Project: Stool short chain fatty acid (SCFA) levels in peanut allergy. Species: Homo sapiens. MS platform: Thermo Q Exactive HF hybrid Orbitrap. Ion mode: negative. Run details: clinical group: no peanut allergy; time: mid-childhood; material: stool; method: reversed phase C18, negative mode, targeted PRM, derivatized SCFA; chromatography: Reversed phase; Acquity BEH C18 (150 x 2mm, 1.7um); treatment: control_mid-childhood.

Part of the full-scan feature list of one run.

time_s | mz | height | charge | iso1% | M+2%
348 | 176.8996 | 9.5e3 | - | - | -
348 | 187.9106 | 8.0e3 | - | - | -
348 | 263.8891 | 9.6e3 | - | - | -
348 | 166.9602 | 8.3e3 | - | - | -
348 | 181.0167 | 6.5e3 | - | - | -
349 | 307.8557 | 8.5e3 | - | - | -
349 | 152.8825 | 7.6e3 | - | - | -
349 | 287.9054 | 7.1e3 | - | - | -
349 | 191.1071 | 5.7e3 | - | - | -
349 | 312.8846 | 1.1e4 | - | - | -
349 | 401.1704 | 8.3e3 | - | - | -
349 | 345.8638 | 6.9e3 | - | - | -
349 | 366.8745 | 6.1e3 | - | - | -
349 | 320.9033 | 1.2e4 | - | - | -
349 | 207.9179 | 1.1e4 | - | - | -
349 | 166.9422 | 1.0e4 | - | - | -
349 | 352.8729 | 7.8e3 | - | - | -
349 | 188.8867 | 7.6e3 | - | - | -
349 | 424.9111 | 7.1e3 | - | - | -
349 | 189.0759 | 1.0e4 | - | - | -
349 | 288.9143 | 9.9e3 | - | - | -
349 | 387.8758 | 7.6e3 | - | - | -
349 | 295.8814 | 7.0e3 | - | - | -
349 | 433.8363 | 6.9e3 | - | - | -
350 | 162.9113 | 1.4e4 | - | - | -
350 | 201.9052 | 9.7e3 | - | - | -
350 | 187.0134 | 8.7e3 | - | - | -
350 | 261.8506 | 8.3e3 | - | - | -
350 | 426.8478 | 7.2e3 | - | - | -
350 | 318.8743 | 7.0e3 | - | - | -
350 | 151.0389 | 6.5e3 | - | - | -
350 | 355.8550 | 6.5e3 | - | - | -
350 | 158.8918 | 6.1e3 | - | - | -
350 | 209.9346 | 1.0e4 | - | - | -
350 | 369.8605 | 7.7e3 | - | - | -
350 | 470.8857 | 6.4e3 | - | - | -
350 | 333.9148 | 6.1e3 | - | - | -
350 | 166.0134 | 9.4e3 | - | - | -
350 | 160.8916 | 8.7e3 | - | - | -
350 | 417.9247 | 6.8e3 | - | - | -
350 | 282.0729 | 6.7e3 | - | - | -
350 | 272.8801 | 6.2e3 | - | - | -
351 | 250.0464 | 1.2e4 | - | - | -
351 | 214.1441 | 7.1e3 | - | - | -
351 | 186.9113 | 7.1e3 | - | - | -
351 | 204.9659 | 6.6e3 | - | - | -
351 | 209.9182 | 5.9e3 | - | - | -
351 | 198.9218 | 8.9e3 | - | - | -
351 | 318.9518 | 6.1e3 | - | - | -
351 | 173.0446 | 5.9e3 | - | - | -
351 | 291.8647 | 5.8e3 | - | - | -
352 | 319.8888 | 7.6e3 | - | - | -
352 | 217.0711 | 6.8e3 | - | - | -
352 | 157.8619 | 6.6e3 | - | - | -
352 | 192.9702 | 6.1e3 | - | - | -
352 | 223.9015 | 1.0e4 | - | - | -
352 | 219.8620 | 1.0e4 | - | - | -
353 | 162.0185 | 1.2e4 | - | - | -
353 | 212.8862 | 8.4e3 | - | - | -
353 | 196.8937 | 7.4e3 | - | - | -
353 | 289.8899 | 6.2e3 | - | - | -
353 | 351.0943 | 7.8e3 | - | - | -
353 | 343.8933 | 9.3e3 | - | - | -
353 | 326.8792 | 6.7e3 | - | - | -
353 | 213.0373 | 6.5e3 | - | - | -
353 | 284.9155 | 6.2e3 | - | - | -
353 | 150.8854 | 5.9e3 | - | - | -
354 | 228.0411 | 6.1e3 | - | - | -
354 | 252.0985 | 5.9e3 | - | - | -
354 | 285.0977 | 8.2e3 | - | - | -
354 | 155.8730 | 7.2e3 | - | - | -
354 | 231.0869 | 7.2e3 | - | - | -
354 | 291.8647 | 5.8e3 | - | - | -
354 | 188.9322 | 1.2e4 | - | - | -
354 | 197.9223 | 7.8e3 | - | - | -
354 | 345.8638 | 6.5e3 | - | - | -
354 | 383.8510 | 6.0e3 | - | - | -
355 | 337.8887 | 8.6e3 | - | - | -
355 | 384.8933 | 8.5e3 | - | - | -
355 | 234.1575 | 7.9e3 | - | - | -
355 | 452.8715 | 7.4e3 | - | - | -
355 | 218.9574 | 7.1e3 | - | - | -
355 | 268.9204 | 6.8e3 | - | - | -
355 | 215.0666 | 6.4e3 | - | - | -
355 | 267.9234 | 5.9e3 | - | - | -
355 | 197.8071 | 7.6e3 | - | - | -
355 | 173.0445 | 7.2e3 | - | - | -
355 | 329.1061 | 6.4e3 | - | - | -
355 | 219.8447 | 7.9e3 | - | - | -
355 | 168.9475 | 7.8e3 | - | - | -
355 | 172.8292 | 7.5e3 | - | - | -
355 | 267.8865 | 7.4e3 | - | - | -
355 | 203.8435 | 7.0e3 | - | - | -
356 | 222.9055 | 1.6e4 | - | - | -
356 | 345.9014 | 8.7e3 | - | - | -
356 | 200.1284 | 8.6e3 | - | - | -
356 | 216.8885 | 7.5e3 | - | - | -
356 | 195.8101 | 7.3e3 | - | - | -
356 | 324.9422 | 7.0e3 | - | - | -
356 | 284.9156 | 6.6e3 | - | - | -
356 | 384.8746 | 6.3e3 | - | - | -
356 | 168.8352 | 1.1e4 | - | - | -
356 | 182.8957 | 1.1e4 | - | - | -
356 | 231.8627 | 7.1e3 | - | - | -
356 | 369.8606 | 6.0e3 | - | - | -
357 | 373.9047 | 7.7e3 | - | - | -
357 | 433.8361 | 6.9e3 | - | - | -
357 | 460.8568 | 6.6e3 | - | - | -
357 | 188.8867 | 6.3e3 | - | - | -
357 | 477.0635 | 2.2e4 | - | - | -
357 | 445.0528 | 9.6e3 | - | - | -
357 | 337.0787 | 9.2e3 | - | - | -
357 | 265.9101 | 8.9e3 | - | - | -
357 | 467.0348 | 8.8e3 | - | - | -
357 | 437.9793 | 8.8e3 | - | - | -
357 | 439.0562 | 8.6e3 | - | - | -
357 | 163.9403 | 7.1e3 | - | - | -
357 | 299.8503 | 6.2e3 | - | - | -
358 | 399.0473 | 1.6e4 | - | - | -
358 | 354.0689 | 1.1e4 | - | - | -
358 | 439.0657 | 1.1e4 | - | - | -
358 | 471.0465 | 9.5e3 | - | - | -
358 | 312.9350 | 8.5e3 | - | - | -
358 | 387.8758 | 6.4e3 | - | - | -
358 | 200.9968 | 2.1e4 | - | - | -
358 | 174.9955 | 1.6e4 | - | - | -
358 | 291.0733 | 1.4e4 | - | - | -
358 | 250.0464 | 1.2e4 | - | - | -
358 | 342.0859 | 9.3e3 | - | - | -
358 | 321.9420 | 6.6e3 | - | - | -
358 | 339.0731 | 8.2e3 | - | - | -
358 | 249.9183 | 7.8e3 | - | - | -
358 | 268.9204 | 7.0e3 | - | - | -
358 | 306.8583 | 6.4e3 | - | - | -
358 | 192.9702 | 6.4e3 | - | - | -
358 | 240.9104 | 1.3e4 | - | - | -
358 | 179.0340 | 8.1e3 | - | - | -
358 | 235.9899 | 8.0e3 | - | - | -
359 | 237.9555 | 7.4e3 | - | - | -
359 | 242.8748 | 9.1e3 | - | - | -
359 | 388.8736 | 8.0e3 | - | - | -
359 | 241.1077 | 7.9e3 | - | - | -
359 | 196.9210 | 6.0e3 | - | - | -
359 | 259.0133 | 8.6e3 | - | - | -
359 | 333.9148 | 6.1e3 | - | - | -
360 | 385.9386 | 8.3e3 | - | - | -
360 | 369.8606 | 5.9e3 | - | - | -
360 | 204.9659 | 7.4e3 | - | - | -
360 | 166.9601 | 6.2e3 | - | - | -
360 | 195.0629 | 5.7e3 | - | - | -
360 | 469.9126 | 8.8e3 | - | - | -
360 | 168.9476 | 7.8e3 | - | - | -
360 | 352.8730 | 7.3e3 | - | - | -
360 | 267.9234 | 6.7e3 | - | - | -
361 | 229.0712 | 5.9e3 | - | - | -
361 | 197.0808 | 5.7e3 | - | - | -
361 | 320.0651 | 9.8e3 | - | - | -
361 | 279.9543 | 8.0e3 | - | - | -
361 | 352.9117 | 6.1e3 | - | - | -
361 | 343.1217 | 5.9e3 | - | - | -
361 | 314.8735 | 5.9e3 | - | - | -
361 | 299.1133 | 5.8e3 | - | - | -
361 | 284.0885 | 1.9e4 | - | - | -
361 | 357.0838 | 9.6e3 | - | - | -
361 | 261.8506 | 7.5e3 | - | - | -
361 | 156.0655 | 7.5e3 | - | - | -
361 | 265.9102 | 7.4e3 | - | - | -
361 | 196.8938 | 6.8e3 | - | - | -
361 | 432.8648 | 6.6e3 | - | - | -
361 | 216.9088 | 5.7e3 | - | - | -
362 | 191.9310 | 6.9e3 | - | - | -
362 | 207.9753 | 6.9e3 | - | - | -
362 | 345.8639 | 6.8e3 | - | - | -
362 | 323.9001 | 6.7e3 | - | - | -
362 | 222.9188 | 7.7e3 | - | - | -
362 | 181.9309 | 7.3e3 | - | - | -
362 | 373.9048 | 6.0e3 | - | - | -
362 | 291.8647 | 6.0e3 | - | - | -
362 | 234.1576 | 7.6e3 | - | - | -
362 | 447.2108 | 8.4e3 | - | - | -
362 | 245.8926 | 6.8e3 | - | - | -
362 | 347.0841 | 5.8e3 | - | - | -
363 | 462.8786 | 6.9e3 | - | - | -
363 | 423.8423 | 6.7e3 | - | - | -
363 | 162.9072 | 6.2e3 | - | - | -
364 | 168.9476 | 6.8e3 | - | - | -
364 | 239.8959 | 5.9e3 | - | - | -
364 | 411.8545 | 9.7e3 | - | - | -
364 | 301.9052 | 6.3e3 | - | - | -
364 | 384.8623 | 7.4e3 | - | - | -
364 | 312.8752 | 6.5e3 | - | - | -
364 | 220.8704 | 6.0e3 | - | - | -
364 | 240.9935 | 7.8e3 | - | - | -
364 | 306.8583 | 6.0e3 | - | - | -
364 | 163.0389 | 5.9e3 | - | - | -
365 | 326.8792 | 7.3e3 | - | - | -
365 | 152.9243 | 7.0e3 | - | - | -
365 | 368.9189 | 6.8e3 | - | - | -
365 | 203.8436 | 6.6e3 | - | - | -
365 | 356.9405 | 6.2e3 | - | - | -
